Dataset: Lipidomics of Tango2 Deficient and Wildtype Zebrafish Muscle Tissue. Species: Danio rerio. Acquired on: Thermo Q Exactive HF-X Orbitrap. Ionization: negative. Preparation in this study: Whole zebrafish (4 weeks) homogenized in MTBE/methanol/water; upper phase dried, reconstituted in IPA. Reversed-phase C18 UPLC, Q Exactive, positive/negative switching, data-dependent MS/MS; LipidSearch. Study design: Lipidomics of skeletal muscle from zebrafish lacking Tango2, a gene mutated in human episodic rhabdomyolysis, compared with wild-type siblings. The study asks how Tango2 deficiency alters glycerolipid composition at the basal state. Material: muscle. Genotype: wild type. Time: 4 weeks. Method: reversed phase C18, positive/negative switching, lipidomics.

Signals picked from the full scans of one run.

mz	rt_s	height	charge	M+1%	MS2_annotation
810.5099	534	1.9e7	1	53	PE 42:10, C47H74NO8P [M-H]-
659.5154	534	4.8e6	1	40
786.5355	534	4.7e6	1	48
593.1239	534	3.2e6	1	57
864.5344	534	2.3e6	1	58
1704.1286	534	1.7e6	1	93
798.5320	535	2.8e7	1	50	PC 34:4, C42H76NO8P [M+HCOO]-
738.5102	535	1.3e7	1	42	C41H74NO8P [M-H]-
850.5632	535	1.2e7	1	51
736.4945	535	9.2e6	1	49	PE 36:5, C41H72NO8P [M-H]-
790.5419	535	5.6e6	1	46
719.5363	535	4.0e6	1	54	SM 32:1;O2, C37H75N2O6P [M+HCOO]-
726.5098	535	3.0e6	1	49
836.5240	537	1.9e7	1	53	C49H76NO8P [M-H]-
881.5211	537	1.1e7	1	45	PI 38:6, C47H79O13P [M-H]-
748.5185	537	1.6e6	1	43
907.5372	538	1.4e7	1	53	PI 40:7, C49H81O13P [M-H]-
812.5511	538	5.6e6	1	48
752.5254	538	2.5e6	1	53	C42H76NO8P [M-H]-
904.5753	538	1.7e6	1	56
950.5946	539	4.8e6	1	60
890.5759	539	1.9e6	1	40
1151.7089	542	3.1e6	1	69
924.5788	543	8.7e6	1	56
869.5217	543	3.1e6	1	47	PI 37:5, C46H79O13P [M-H]-
778.5159	543	2.5e6	1	41
900.5787	545	1.3e7	1	54
774.5319	546	7.4e6	1	51	PC 32:2, C40H76NO8P [M+HCOO]-
840.5589	546	5.0e6	1	53
714.5102	547	4.3e6	1	54	C39H74NO8P [M-H]-
786.5101	549	6.8e7	1	49	PE 40:8, C45H74NO8P [M-H]-
836.5482	549	2.7e7	1	51
776.5260	549	1.4e7	1	48	C44H76NO8P [M-H]-
854.4989	549	2.1e6	1	54
762.5094	550	4.0e6	1	56	PE 38:6, C43H74NO8P [M-H]-
710.4786	550	2.9e6	1	41
876.5783	551	7.0e6	1	56	PC 40:7, C48H82NO8P [M+HCOO]-
816.5577	551	2.8e6	1	41
857.5211	553	9.9e6	1	47
858.5698	553	2.0e6	1	51
834.5683	554	6.4e6	1	54
918.5911	554	5.6e6	1	48
774.5443	554	3.4e6	-	-
824.5475	555	1.5e8	1	51
764.5260	555	6.9e7	1	47
883.5368	555	2.7e7	1	53	PI 38:5, C47H81O13P [M-H]-
1604.0941	555	6.3e6	1	106
808.5528	555	4.3e6	1	52
748.5302	555	2.3e6	1	45
218.9088	555	2.2e6	-	-
841.5367	555	1.9e6	1	59
892.5342	555	1.8e6	1	35
1580.0939	555	1.6e6	-	-
850.5632	557	6.0e7	1	50	C46H80NO8P [M+HCOO]-
790.5422	557	2.8e7	1	46
836.5255	557	1.6e7	1	58	PE 44:11, C49H76NO8P [M-H]-
1630.1108	557	4.0e6	1	127
930.5896	558	3.3e6	1	62
862.5625	558	3.2e6	1	62
1656.1263	558	1.9e6	1	77
812.5241	559	1.6e7	1	57
729.6174	559	3.0e6	1	56
736.5216	561	2.0e6	-	-
676.4944	561	1.6e6	-	-
1608.1237	562	4.5e6	-	-
894.5922	562	3.5e6	1	53
833.5208	562	2.7e6	1	52	PI 34:2, C43H79O13P [M-H]-
744.4994	562	2.1e6	-	-
748.4943	563	5.2e6	1	45	PE 37:6, C42H72NO8P [M-H]-
1556.0928	563	5.0e6	1	93
817.5343	563	2.5e6	1	58
800.5475	565	1.3e8	1	50	PC 34:3, C42H78NO8P [M+HCOO]-
740.5259	565	6.7e7	1	46
1582.1101	565	8.7e6	1	94
705.5574	565	6.4e6	1	42
765.5783	565	5.4e6	-	-
895.5397	565	3.5e6	1	61	PI 39:6, C48H81O13P [M-H]-
788.5212	565	2.7e6	1	50
826.5631	566	1.3e8	1	49
766.5417	566	5.8e7	1	47	C43H78NO8P [M-H]-
859.5371	566	6.5e6	1	46	PI 36:3, C45H81O13P [M-H]-
812.5485	566	4.4e6	1	36	C44H79NO10P-
1609.1283	566	4.2e6	1	54
673.5306	566	3.6e6	1	31
774.5077	566	3.3e6	1	77
733.5530	566	2.1e6	1	54	SM 33:1;O2, C38H77N2O6P [M+HCOO]-
816.5331	566	1.9e6	-	-
830.5362	566	1.6e6	1	42
952.6103	567	2.3e6	1	64
702.5105	567	2.2e6	1	43	C38H74NO8P [M-H]-
1518.0586	569	3.6e6	1	88
1544.0728	569	3.5e6	-	-
902.5948	569	2.2e6	-	-
762.5096	570	4.9e7	1	49	PE 38:6, C43H74NO8P [M-H]-
736.4946	570	4.8e7	1	43	PE 36:5, C41H72NO8P [M-H]-
883.5368	570	3.2e7	1	54	PI 38:5, C47H81O13P [M-H]-
549.5267	571	4.6e6	1	47
732.5656	571	3.3e6	1	40
1542.0583	571	2.2e6	1	103
473.2833	571	2.1e6	1	39
745.5048	571	1.8e6	-	-
838.5652	573	1.6e7	1	48	C46H81NO10P-
944.6057	573	1.5e7	1	53
1568.0731	573	3.5e6	1	92
866.5939	573	3.2e6	1	59
842.5340	573	2.5e6	-	-
806.5731	573	1.6e6	1	40
778.5411	574	7.8e6	1	59
770.5149	574	7.1e6	-	-	C45H74NO7P [M-H]-
884.5836	574	3.9e6	1	73
1607.1117	574	2.6e6	-	-
1644.1274	574	2.5e6	1	115
790.5418	575	1.6e8	1	49	C45H78NO8P [M-H]-
788.5494	575	1.0e7	1	50
728.5257	575	5.8e6	1	49	C40H76NO8P [M-H]-
1632.1254	575	3.5e6	1	88
1594.1008	575	2.7e6	1	120
763.5619	575	1.7e6	1	44
850.5631	576	3.7e8	1	52	C47H81NO10P-
834.5684	576	2.8e7	1	54
1656.1269	576	2.3e7	1	108
1682.1425	576	1.3e7	1	103
774.5468	576	1.2e7	1	57	C45H78NO7P [M-H]-
1640.1315	576	3.7e6	1	93
918.5512	576	2.6e6	1	49
1708.1576	576	2.4e6	1	85
703.5417	576	2.1e6	1	47
327.2336	576	1.8e6	-	-
876.5785	578	1.0e8	1	56	C48H82NO8P [M+HCOO]-
816.5578	578	4.4e7	1	49
828.5659	578	2.2e7	1	45
840.5316	578	4.7e6	1	49
1545.0782	578	3.0e6	-	-
738.5104	579	5.5e7	1	43	PE 36:4, C41H74NO8P [M-H]-
712.4945	579	2.4e7	1	50	PE 34:3, C39H72NO8P [M-H]-
859.5368	579	7.2e6	1	45	PI 36:3, C45H81O13P [M-H]-
732.5001	579	5.2e6	1	68
806.5372	579	4.6e6	1	52
867.5529	579	3.1e6	1	64
1620.1193	579	2.1e6	1	118
886.5551	579	1.8e6	1	35
871.5367	580	1.8e7	1	53	PI 37:4, C46H81O13P [M-H]-
771.5204	580	1.7e7	1	54	PG 36:3, C42H77O10P [M-H]-
864.5559	580	1.6e7	1	58
579.5375	580	7.1e6	1	36
265.1485	580	4.1e6	-	-
724.4946	580	4.1e6	1	47	PE 35:4, C40H72NO8P [M-H]-
486.2819	580	2.3e6	-	-
735.5842	580	2.1e6	1	61
897.5536	580	2.1e6	1	46
797.5348	580	2.1e6	-	-
806.5003	580	1.9e6	-	-
531.2397	580	1.6e6	-	-
485.2738	580	1.6e6	-	-
740.5490	582	1.7e8	1	44
546.1907	582	4.8e6	-	-
548.1875	582	4.4e6	-	-
746.6086	582	2.3e6	1	41
814.5650	583	2.0e7	1	48	PC 35:3, C43H80NO8P [M+HCOO]-
754.5417	583	1.0e7	1	48	C42H78NO8P [M-H]-
739.5435	583	8.5e6	-	-
779.5460	583	3.5e6	-	-
231.9319	583	2.9e6	-	-
779.5942	583	2.7e6	1	49
822.5684	583	2.5e6	1	62
865.4138	583	2.1e6	-	-
840.4755	583	1.7e6	1	62
902.5946	584	1.0e7	1	56	C50H84NO8P [M+HCOO]-
750.5083	584	4.6e6	1	41	PE 37:5, C42H74NO8P [M-H]-
842.5746	584	4.5e6	1	42
882.5897	584	3.4e6	1	62
856.5520	586	6.3e6	1	49
690.5101	588	1.6e7	1	40
810.5682	588	9.7e6	1	43
762.5102	589	2.8e8	1	47	PE 38:6, C43H74NO8P [M-H]-
909.5525	589	3.1e7	1	62	PI 40:6, C49H83O13P [M-H]-
750.5352	589	2.5e7	1	46
1526.0269	589	4.9e6	1	125
830.4986	589	3.4e6	1	56
1468.0409	589	3.2e6	1	95
920.6060	589	3.1e6	1	64
1532.0824	589	2.0e6	1	81
857.5179	589	1.6e6	-	-
788.5258	591	1.7e8	1	53
1552.0424	591	6.6e6	1	87
1544.0730	591	6.1e6	1	90
1494.0582	591	5.8e6	1	94
1558.1000	591	2.7e6	1	109
327.2337	591	2.6e6	-	-
840.5785	591	2.6e6	1	47
616.4999	591	1.7e6	-	-
1578.0592	591	1.6e6	1	101
826.5631	592	8.5e7	1	54
766.5420	592	3.8e7	1	44
716.5258	592	2.9e7	1	40
1570.0872	592	6.8e6	1	107
1027.8689	592	6.2e6	1	66
1582.0883	592	4.5e6	1	95
1520.0724	592	4.5e6	1	89
1465.0804	592	4.1e6	1	94
1596.1108	592	3.9e6	1	124
1608.1096	592	3.8e6	1	97
1491.0943	592	2.9e6	1	95
1635.1452	592	2.7e6	-	-
218.9046	592	2.7e6	-	-
1646.1443	592	2.3e6	1	91
864.5786	593	7.1e7	1	57
776.5475	593	5.8e7	1	44
852.5786	593	5.6e7	1	53	C46H82NO8P [M+HCOO]-
792.5577	593	2.5e7	1	54
805.5636	593	1.5e7	1	29
879.5973	593	5.9e6	-	-
818.5743	593	3.8e6	1	50	C47H81NO8P-
1007.8999	593	2.5e6	1	66
1634.1405	593	1.6e6	-	-
687.5465	594	7.6e7	1	40
747.5682	594	6.8e7	1	46
1567.1460	594	1.9e6	1	102
760.5568	594	1.8e6	1	34
720.4996	596	2.8e7	1	45
746.5155	596	1.4e7	1	48
714.5545	596	4.9e6	1	38
840.5607	596	4.4e6	-	-
726.5107	596	3.1e6	-	-
722.6189	597	4.2e7	1	45
782.6404	597	4.0e7	1	50
750.5087	597	1.6e7	1	51
814.5380	597	1.3e7	1	62	PE 42:8, C47H78NO8P [M-H]-
832.5525	597	3.0e6	1	47
786.5682	597	2.2e6	1	49
721.6124	597	2.2e6	-	-
781.6335	597	2.1e6	-	-
1029.8770	597	2.0e6	-	-
896.6055	598	1.1e7	1	58
834.5685	598	5.2e6	1	50
774.5467	598	2.9e6	1	44	C45H77NO7P-
1017.8400	598	2.6e6	1	79
1540.2047	598	2.1e6	1	93
794.5325	600	1.8e6	1	51
819.5516	601	3.1e6	1	49
870.5494	601	2.9e6	1	50
890.5937	601	2.4e6	1	61
802.5630	602	3.7e8	1	48
742.5416	602	1.8e8	1	45
1560.1253	602	2.5e7	1	102
1586.1408	602	2.2e7	1	94
1622.1429	602	4.8e6	1	86
279.2334	602	2.3e6	-	-
1648.1586	602	1.8e6	1	94
828.5787	603	1.7e8	1	50
768.5572	603	7.4e7	1	48	C43H80NO8P [M-H]-
1534.0994	603	2.8e6	1	113
1643.1165	603	2.7e6	1	91
885.5524	605	9.0e7	1	49
1522.0905	605	9.2e6	1	86
1612.1552	605	5.8e6	1	91
1548.1050	605	4.4e6	1	91
1496.0741	605	4.3e6	1	93
911.5681	605	3.3e6	1	59	PI 40:5, C49H85O13P [M-H]-
555.3861	605	2.5e6	1	52
727.5142	605	1.7e6	-	-
1669.1319	605	1.6e6	1	91
764.5235	606	6.9e7	1	49	PE 38:5, C43H76NO8P [M-H]-
738.5103	606	6.9e7	1	47	PE 36:4, C41H74NO8P [M-H]-
862.6005	606	4.7e6	1	48
688.4941	606	3.7e6	1	55
756.5212	606	1.7e6	-	-
832.5140	606	1.6e6	1	44
836.5834	607	3.1e7	1	53
777.5644	607	6.1e6	1	37
946.6210	607	3.2e6	1	68
904.6113	607	2.6e6	-	-
1611.1429	607	2.2e6	-	-
840.5798	609	1.2e7	1	58	C46H83NO10P-
698.5597	609	9.1e6	1	44
780.5578	609	5.4e6	1	57
1573.1122	609	2.3e6	-	-
744.5673	610	5.8e6	1	51
1599.1382	610	1.7e6	-	-
852.5787	611	1.0e8	1	51	PC 38:5, C46H82NO8P [M+HCOO]-
792.5573	611	4.6e7	1	50
701.5622	611	9.2e6	1	47
761.5843	611	8.1e6	1	40
734.5141	611	7.4e6	1	56
808.5523	611	6.5e6	1	60
1660.1604	611	2.2e6	1	99
1636.1570	611	2.1e6	1	108
878.5942	612	2.8e7	1	53
785.5839	612	1.1e7	1	52	C43H82N2O8P-
861.5522	612	8.2e6	1	53
1554.0912	612	3.2e6	1	117
1580.1119	612	2.3e6	1	94
728.5705	612	2.1e6	1	44
1584.1106	612	1.8e6	-	-
746.5155	614	1.3e8	1	52
725.5624	614	1.1e7	1	51
1530.0923	614	2.5e6	1	91
776.5248	615	7.8e7	1	51	PE 39:6, C44H76NO8P [M-H]-
772.5310	615	5.9e7	1	65
764.5492	615	4.2e7	1	44	PC 31:0, C39H78NO8P [M+HCOO]-
704.5257	615	2.6e7	1	41	C38H76NO8P [M-H]-
554.5168	615	9.2e6	1	31
689.5623	615	9.1e6	1	48
749.5836	615	8.1e6	1	38	SM 34:0;O2, C39H81N2O6P [M+HCOO]-
1466.0624	615	1.9e6	-	-
499.5236	615	1.7e6	-	-
575.5401	616	8.1e7	1	36
529.5344	616	7.3e7	1	34
797.6068	616	4.3e7	1	42
714.5101	616	4.1e7	1	46
737.5855	616	2.1e7	1	49
574.5340	616	5.3e6	-	-
528.5282	616	4.7e6	-	-
266.2494	616	2.9e6	1	26
1492.0807	616	2.8e6	1	73
796.6033	616	2.8e6	-	-
600.5230	616	2.6e6	1	48
1498.0842	616	2.5e6	1	86
592.5304	616	2.3e6	1	45
481.5129	616	1.8e6	1	38
643.5280	616	1.8e6	-	-
1518.0846	616	1.6e6	1	116
790.5645	617	6.3e7	1	45
740.5257	617	5.3e7	1	45	PE 36:3, C41H76NO8P [M-H]-
730.5416	617	3.0e7	1	45
565.5112	617	1.4e7	1	38
1574.1281	617	2.5e6	1	85
1486.0901	617	2.2e6	1	84
1524.1067	617	2.1e6	1	85
1562.1278	617	2.0e6	1	81
1460.0750	617	2.0e6	1	77
816.5795	619	5.1e7	1	48	PC 35:2, C43H82NO8P [M+HCOO]-
756.5572	619	2.5e7	1	45	C42H80NO8P [M-H]-
798.5400	619	1.6e6	-	-
1536.1115	620	4.1e6	1	103
1510.0929	620	3.2e6	1	94
834.5710	620	2.2e6	1	60
764.5255	621	1.7e8	1	50	C43H76NO8P [M-H]-
775.5473	621	4.0e6	-	-
858.5929	621	3.0e6	1	60
1530.0555	621	2.6e6	1	112
473.2834	621	2.0e6	-	-
677.4356	621	1.6e6	1	42
838.6002	622	4.3e6	1	51
832.5142	622	3.9e6	1	48
911.5682	622	3.5e6	1	58	PI 40:5, C49H85O13P [M-H]-
752.5630	622	3.1e6	-	-
904.6102	624	1.2e7	1	61
812.5836	624	7.5e6	1	57
887.5678	624	7.3e6	1	50	PI 38:3, C47H85O13P [M-H]-
850.6010	624	4.3e6	1	52
884.6058	624	3.9e6	1	56
790.5392	625	4.0e7	-	-	PE 40:6, C45H78NO8P [M-H]-
1598.1202	625	5.6e6	1	104
1624.1400	625	3.5e6	1	98
552.5016	625	2.3e6	1	35
878.5944	626	1.7e8	1	56
818.5736	626	7.0e7	1	52
1712.1898	626	4.5e6	1	111
868.5616	626	2.7e6	1	62
1650.1747	626	2.5e6	1	94
895.5844	626	2.1e6	1	53
946.5823	626	2.1e6	1	55
866.5944	627	1.3e7	1	54
855.5982	627	8.1e6	-	-
842.5952	627	7.0e6	1	46
591.5739	627	5.2e6	1	43
1543.1499	627	5.0e6	1	96
795.5776	627	4.2e6	-	-
899.5688	627	2.1e6	1	53
1582.1268	627	1.7e6	1	79
709.5540	629	9.5e7	1	42
760.5311	629	4.3e7	1	49	C44H76NO7P [M-H]-
740.5259	629	3.7e7	1	51	PE 36:3, C41H76NO8P [M-H]-
708.5479	629	6.1e6	-	-
782.5731	629	3.0e6	1	54
722.5154	630	3.0e7	1	42	C41H74NO7P [M-H]-
748.5311	630	3.0e7	1	45
752.5259	630	2.7e7	1	47	PE 37:4, C42H76NO8P [M-H]-
906.6238	630	5.1e6	1	58
702.5105	630	4.9e6	1	44
846.6038	630	2.1e6	1	59
834.5318	631	1.2e7	1	58	C46H78NO10P [M-H]-
728.5265	631	9.3e6	1	45	PE 35:2, C40H76NO8P [M-H]-
568.5328	631	3.2e6	1	43
621.5849	631	1.8e6	1	57
788.5845	633	4.0e6	1	56
872.6057	634	1.1e7	1	55
812.5834	634	5.3e6	1	48
770.5359	634	3.2e6	1	49	C42H77NO9P-
776.5618	634	1.7e6	-	-
898.6212	635	1.4e7	1	56
838.5999	635	6.5e6	1	47
796.5505	635	3.4e6	1	45
816.5553	637	1.2e7	1	52	PE 42:7, C47H80NO8P [M-H]-
858.5299	637	5.0e6	1	44
842.5555	637	2.3e6	1	55
978.4772	637	1.6e6	-	-
790.5418	638	4.6e8	1	50	PE 40:6, C45H78NO8P [M-H]-
1582.0862	638	1.0e7	1	108
